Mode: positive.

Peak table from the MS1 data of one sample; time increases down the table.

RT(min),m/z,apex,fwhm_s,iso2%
7.83,395.351,9.1e3,4,-
7.83,358.301,7.8e3,3,-
7.83,515.311,4.5e3,4,-
7.83,100.511,3.7e3,24,-
7.83,518.360,1.0e4,4,-
7.83,538.485,4.0e3,3,-
7.83,536.607,3.3e3,2,-
7.84,580.335,9.9e3,4,-
7.84,812.553,7.5e3,3,-
7.84,496.420,3.7e3,3,-
7.84,512.502,1.7e4,4,-
7.85,289.254,5.7e3,3,-
7.85,104.107,4.8e3,8,-
7.85,167.986,3.3e3,10,-
7.85,600.400,2.5e4,3,-
7.85,197.173,1.9e4,106,-
7.85,194.154,1.4e4,110,-
7.85,351.225,9.1e3,3,-
7.85,345.209,6.2e3,3,-
7.85,457.346,4.0e3,3,-
7.85,366.187,3.8e3,4,-
7.86,484.471,5.7e3,3,-
7.87,371.101,2.1e4,3,20
7.87,355.070,1.7e4,3,-
7.87,792.562,5.9e3,9,-
7.88,539.349,1.1e4,4,-
7.88,99.513,9.3e3,22,-
7.88,98.962,1.3e4,24,-
7.89,165.990,7.9e3,87,-
7.89,334.308,6.0e3,5,-
7.89,445.336,3.8e3,60,-
7.89,915.540,1.1e4,27,-
7.89,489.361,7.2e3,76,-
7.90,91.505,1.2e4,25,-
7.91,488.357,3.0e4,75,-
7.91,867.541,1.3e4,33,-
7.91,100.957,4.9e3,25,-
7.91,145.954,3.6e3,23,-
7.91,410.762,3.2e3,22,-
7.92,184.986,1.5e4,24,-
7.92,186.981,5.3e3,25,-
7.92,551.345,5.1e3,3,-
7.92,699.530,4.5e3,13,-
7.93,140.996,1.1e4,27,-
7.93,142.988,4.9e3,25,-
7.93,930.488,3.4e3,29,-
7.93,565.365,1.2e4,3,9
7.93,383.283,3.5e3,3,-
7.93,713.498,3.1e3,3,-
7.94,428.334,5.7e3,21,-
7.94,169.026,5.1e3,18,-
7.94,217.107,5.0e3,12,-
7.94,247.167,3.2e3,14,-
7.95,143.959,7.3e3,25,-
7.95,328.320,5.7e3,3,-
7.95,472.362,4.9e3,13,-
7.95,584.366,3.9e3,4,-
7.96,125.085,9.8e3,18,-
7.96,562.387,8.4e3,3,-
7.97,676.546,3.0e4,13,-
7.97,882.491,3.6e3,24,-
7.98,494.588,2.8e4,4,-
7.98,538.328,2.3e4,4,-
7.98,322.346,7.9e3,4,-
7.98,604.434,6.6e3,6,-
7.99,626.404,4.6e3,7,-
8.00,111.021,4.8e3,31,-
8.01,280.098,7.7e3,14,-
8.01,520.607,2.4e4,3,-
8.01,184.074,2.1e4,39,-
8.01,389.197,2.1e4,3,35
8.01,746.596,2.0e4,46,-
8.01,496.369,1.8e4,7,-
8.01,377.241,1.3e4,3,-
8.01,518.354,7.9e3,6,-
8.01,499.316,6.1e3,4,-
8.01,461.265,5.7e3,18,-
8.01,558.333,4.6e3,4,-
8.01,584.398,4.2e3,3,-
8.01,421.270,4.1e3,18,-
8.01,371.225,3.4e3,3,-
8.01,731.525,3.3e3,7,-
8.02,564.340,1.7e4,4,-
8.02,760.863,1.6e4,27,-
8.02,562.420,1.3e4,4,-
8.02,348.361,5.0e3,4,-
8.02,497.380,3.9e3,5,-
8.03,734.565,8.0e3,24,-
8.03,812.607,7.6e3,14,-
8.03,747.601,7.6e3,50,-
8.03,718.544,6.3e3,21,-
8.04,236.070,4.1e3,2,-
8.04,280.095,3.3e3,4,-
8.04,538.423,1.5e4,4,-
8.04,560.405,8.3e3,6,-
8.04,904.474,6.8e3,28,-
8.06,229.139,5.5e3,4,-
8.06,217.104,4.4e3,3,-
8.06,280.098,3.3e3,14,-
8.07,744.557,1.5e4,34,-
8.07,774.607,5.2e3,21,-
8.08,564.437,1.8e4,4,7
8.08,540.532,1.3e4,4,-
8.08,541.531,4.3e3,3,-
8.08,603.384,3.6e3,3,-
8.08,641.137,3.6e3,3,-
8.08,413.269,7.2e3,11,-
8.09,395.219,2.0e4,3,37
8.11,236.073,4.8e3,8,-
8.13,588.439,3.9e3,5,-
8.13,590.356,3.3e3,3,-
8.14,586.420,1.0e4,3,-
8.14,713.443,5.5e3,15,-
8.14,830.855,2.9e4,3,-
8.14,850.549,2.3e4,4,23
8.14,380.208,1.7e4,5,36
8.14,788.578,1.4e4,2,-
8.14,339.182,1.3e4,3,-
8.14,898.549,1.3e4,4,14
8.14,582.369,8.0e3,10,-
8.14,876.567,6.0e3,4,22
8.14,818.600,5.8e3,23,-
8.14,483.244,5.5e3,3,-
8.14,610.421,4.8e3,3,-
8.14,341.176,4.5e3,4,-
8.14,670.421,4.1e3,12,-
8.14,739.518,3.8e3,11,-
8.14,283.265,3.4e3,5,-
8.15,740.527,2.6e4,3,41
8.15,805.205,2.6e4,2,-
8.15,889.525,2.6e4,23,-
8.15,798.540,2.2e4,6,-
8.15,405.261,2.1e4,84,-
8.15,625.390,2.0e4,10,7
8.15,265.253,1.9e4,4,-
8.15,783.212,1.9e4,3,-
8.15,792.560,1.5e4,3,-
8.15,728.520,1.5e4,3,-
8.15,802.533,1.4e4,3,-
8.15,840.582,1.4e4,3,-
8.15,794.586,1.3e4,3,-
8.15,854.563,1.3e4,3,-
8.15,814.570,1.3e4,3,26
8.15,812.555,9.4e3,3,-
8.15,413.265,8.6e3,8,-
8.15,725.830,8.1e3,2,-
8.15,599.500,5.8e3,5,-
8.15,772.497,5.6e3,4,-
8.15,437.198,5.6e3,12,-
8.15,625.517,4.8e3,42,-
8.15,836.606,4.6e3,23,-
8.15,714.501,3.6e3,4,-
8.15,349.181,3.6e3,12,-
8.15,796.591,1.3e4,3,-
8.15,437.201,6.2e3,3,-
8.15,457.398,3.4e3,8,-
8.15,305.158,3.2e3,17,-
8.16,789.616,4.5e3,10,-
8.17,220.023,4.2e3,2,-
8.18,612.435,4.7e3,4,-
8.18,550.386,4.3e3,5,-
8.19,681.575,5.1e3,3,-
8.19,681.581,4.7e3,4,-
8.20,590.454,7.6e3,5,22
8.20,651.563,5.6e3,3,-
8.22,383.202,6.9e3,21,-
8.23,284.295,2.8e4,4,-
8.23,451.317,2.3e4,3,3
8.23,719.626,1.2e4,4,15
8.23,788.615,1.0e4,12,-
8.23,474.301,4.9e3,1,-
8.24,354.284,6.7e3,67,-
8.26,495.574,3.2e3,3,-
8.27,494.564,8.1e3,4,-
8.27,415.220,7.3e3,23,-
8.28,393.239,4.0e3,18,-
8.29,236.070,4.9e3,8,-
8.29,319.300,5.0e3,3,-
8.29,311.315,4.0e3,7,-
8.31,568.424,6.1e3,3,31
8.31,236.073,4.7e3,3,-
8.32,516.387,3.3e3,27,-
8.33,280.098,3.1e3,7,-
8.34,236.070,4.8e3,2,-
8.34,428.337,4.1e3,19,-
8.34,610.574,3.4e3,4,-
8.37,341.303,1.5e4,3,-
8.37,229.139,6.9e3,3,-
8.37,724.519,3.9e3,6,-
8.37,487.279,3.2e3,16,-
8.37,534.391,7.5e3,7,-
8.37,312.089,3.8e3,5,21
8.39,633.150,7.1e3,2,42
8.39,355.069,5.0e3,3,-
8.39,371.100,4.8e3,3,29
8.39,425.212,3.8e3,40,-
8.41,149.081,4.9e3,51,-
8.42,792.585,1.3e4,17,-
8.42,247.167,3.9e3,37,-
8.43,118.123,7.0e3,13,-
8.44,217.104,5.6e3,10,-
8.44,236.073,4.7e3,6,-
8.45,776.584,5.7e3,3,-
8.45,685.432,1.2e4,10,9
8.46,166.105,4.6e3,52,-
8.46,607.390,3.7e3,11,-
8.46,708.505,2.2e4,10,9
8.46,261.130,5.4e3,50,-
8.47,788.554,1.3e4,13,-
8.47,737.517,4.9e3,3,-
8.47,148.087,4.0e3,145,-
8.48,236.070,4.5e3,1,-
8.48,567.379,3.2e3,4,-
8.48,688.534,2.0e4,4,9
8.48,522.598,1.1e4,4,-
8.48,693.490,8.8e3,4,10
8.48,217.107,5.7e3,5,-
8.50,644.508,2.4e4,4,8
8.50,649.464,1.5e4,4,9
8.51,312.331,1.0e4,3,-
8.51,280.099,7.5e3,2,-
8.51,357.137,6.7e3,81,-
8.51,705.586,6.1e3,9,-
8.51,471.331,4.6e3,76,-
8.52,605.437,2.5e4,4,-
8.52,600.482,2.5e4,4,-
8.52,556.456,1.9e4,4,-
8.52,584.487,4.6e3,4,-
8.52,561.411,2.9e4,4,5
8.52,517.386,1.9e4,4,-
8.52,473.360,6.2e3,4,-
8.52,512.430,6.0e3,3,-
8.52,540.462,4.4e3,4,-
8.52,579.381,3.8e3,2,-
8.53,236.073,4.9e3,3,-
8.53,383.275,3.7e3,5,-
8.54,229.142,6.9e3,5,-
8.54,217.104,5.9e3,15,-
8.54,638.611,3.2e3,5,-
8.57,236.070,4.7e3,14,-
8.59,413.474,7.6e3,2,-
8.59,149.023,9.8e3,4,-
8.59,429.238,4.1e3,4,-
8.64,401.339,4.5e3,3,-
8.65,248.055,4.1e3,116,-
8.65,234.040,1.7e4,156,-
8.66,669.416,3.8e3,19,-
8.67,459.300,7.7e3,3,-
8.68,236.073,3.8e3,7,-
8.69,217.101,4.5e3,3,-
8.70,149.081,4.5e3,116,-
8.72,229.142,5.7e3,9,-
8.72,550.627,7.0e3,5,9
8.75,338.673,2.6e4,2,-
8.75,303.303,5.6e3,3,-
8.81,236.070,3.4e3,27,-
8.83,229.139,5.0e3,11,-
8.84,312.327,9.5e3,4,-
8.85,809.583,3.5e3,14,-
8.87,441.297,3.6e3,7,-
8.88,706.536,3.3e3,18,-
8.91,560.500,5.3e3,6,-
8.92,520.509,1.4e4,6,-
9.00,280.100,9.0e3,2,-
9.00,284.292,7.9e3,1,-
9.00,77.039,6.7e3,2,-
9.00,310.314,5.3e3,3,-
9.02,444.330,3.3e3,81,-
9.02,217.104,4.5e3,10,-
9.05,229.142,4.7e3,4,-
9.12,229.139,4.9e3,7,-
9.15,217.107,4.1e3,2,-
9.26,147.931,1.3e4,70,-
9.27,768.587,3.9e3,19,-
9.28,229.139,4.7e3,2,-
9.32,166.101,4.3e3,15,-
9.34,149.931,1.2e4,78,-
9.35,229.142,5.4e3,2,-
9.43,261.130,5.7e3,24,-
9.44,229.142,6.2e3,6,-
9.46,429.373,9.4e3,3,-
9.50,393.214,1.0e4,1,-
9.50,140.999,6.8e3,1,-
9.50,316.935,6.7e3,2,-
9.50,339.350,3.1e3,1,-
9.51,123.091,1.1e4,139,-
9.51,229.139,7.1e3,4,-
9.53,166.107,5.1e3,4,-
9.56,553.388,1.3e4,3,8
9.56,531.406,5.9e3,3,-
9.65,229.139,6.3e3,3,-
9.66,229.142,6.3e3,6,-
9.79,780.553,5.6e3,3,-
9.81,832.579,7.2e3,18,20
9.81,810.596,9.1e3,41,-
9.81,811.600,4.1e3,15,-
9.84,229.139,6.5e3,9,-
9.90,416.363,3.5e3,4,-
9.91,229.139,6.7e3,3,-
9.92,217.104,7.5e3,56,-
9.95,229.142,7.0e3,9,-
9.98,137.107,3.6e3,137,-
10.00,209.204,1.9e4,2,-
10.00,280.100,7.7e3,2,-
10.00,316.932,6.3e3,2,-
10.00,346.258,5.7e3,3,-
10.01,194.153,7.5e3,64,-
10.01,109.075,4.9e3,144,-
10.01,136.021,4.5e3,170,-
10.02,229.142,7.8e3,2,-
10.06,261.130,7.6e3,48,-
10.07,125.084,1.8e4,138,-
10.07,229.142,7.4e3,2,-
10.08,786.597,1.1e4,23,-
10.11,248.055,3.8e3,47,-
10.15,217.104,8.2e3,30,-
10.15,518.492,1.6e4,4,8
10.16,558.484,1.9e4,4,7
10.16,492.477,7.9e3,4,8
10.17,808.581,1.2e4,24,-
10.18,532.382,6.7e3,7,-
10.21,229.142,7.3e3,8,-
10.21,429.372,1.2e4,4,-
10.22,430.377,7.3e3,5,-
10.22,357.137,3.7e3,21,-
10.25,166.107,4.8e3,3,-
10.26,229.139,6.8e3,3,-
10.29,261.127,6.5e3,3,-
10.42,226.952,3.5e3,5,-
10.48,220.023,5.4e3,12,-
10.50,370.358,1.1e4,2,-
10.50,393.212,8.7e3,3,-
10.50,141.001,8.2e3,1,-
10.50,280.099,7.5e3,1,-
10.51,111.091,1.0e4,108,-
10.51,138.102,6.2e3,141,-
10.53,97.075,4.9e3,5,-
10.57,437.194,4.9e3,4,-
10.57,229.139,8.8e3,3,-
10.57,185.114,6.7e3,3,-
10.58,338.340,3.4e3,7,-
10.58,669.417,2.5e4,3,-
10.58,118.122,2.2e4,6,-
10.58,125.085,1.9e4,5,-
10.58,158.963,1.9e4,3,-
10.58,361.235,1.5e4,3,-
10.58,236.070,1.2e4,3,-
10.58,359.240,1.2e4,3,-
10.58,713.441,1.1e4,2,-
10.58,121.966,1.1e4,2,-
10.58,149.931,9.5e3,2,-
10.58,301.075,5.5e3,3,-
10.58,254.138,5.4e3,2,-
10.58,150.102,5.1e3,84,-
10.58,326.875,5.1e3,3,-
10.58,218.151,5.1e3,3,-
10.58,441.236,4.4e3,3,-
10.58,204.123,3.5e3,3,-
10.58,191.128,3.1e3,3,-
10.58,337.104,3.1e3,2,-
10.59,165.112,2.2e4,1,-
10.59,217.104,1.1e4,3,-
10.59,421.207,1.0e4,2,-
10.59,148.087,8.1e3,3,-
10.59,463.218,6.6e3,2,-
10.59,532.384,6.1e3,3,-
10.59,207.124,3.5e3,2,-
10.59,162.102,3.4e3,20,-
10.59,177.112,3.3e3,6,-
10.59,261.130,2.9e4,2,-
10.59,305.157,2.5e4,2,-
10.59,872.544,1.8e4,1,-
10.59,820.509,1.4e4,3,-
10.59,524.273,1.1e4,1,-
10.59,922.551,7.4e3,1,-
10.59,880.583,6.5e3,1,-
10.60,666.483,2.7e4,2,-
10.60,816.587,2.6e4,1,46
10.60,858.592,1.5e4,2,-
10.60,896.543,1.2e4,2,-
10.60,309.088,8.5e3,2,-
10.60,738.525,7.0e3,2,-
10.60,821.524,5.0e3,2,-
10.60,764.541,2.6e4,2,-
10.60,232.927,2.6e4,2,-
10.60,791.560,2.5e4,2,-
10.60,793.070,2.1e4,1,-
10.60,198.939,2.1e4,2,-
10.60,793.559,2.1e4,2,-
10.60,870.545,2.0e4,2,-
10.60,494.808,1.8e4,1,-
10.60,764.059,1.7e4,1,-
10.60,728.523,1.5e4,2,-
10.60,818.598,1.1e4,2,-
10.60,766.046,1.1e4,2,-
10.60,860.614,8.2e3,2,-
10.60,721.471,8.1e3,2,-
10.60,776.053,7.4e3,2,-
10.60,384.787,6.9e3,2,-
10.60,529.728,6.9e3,1,-
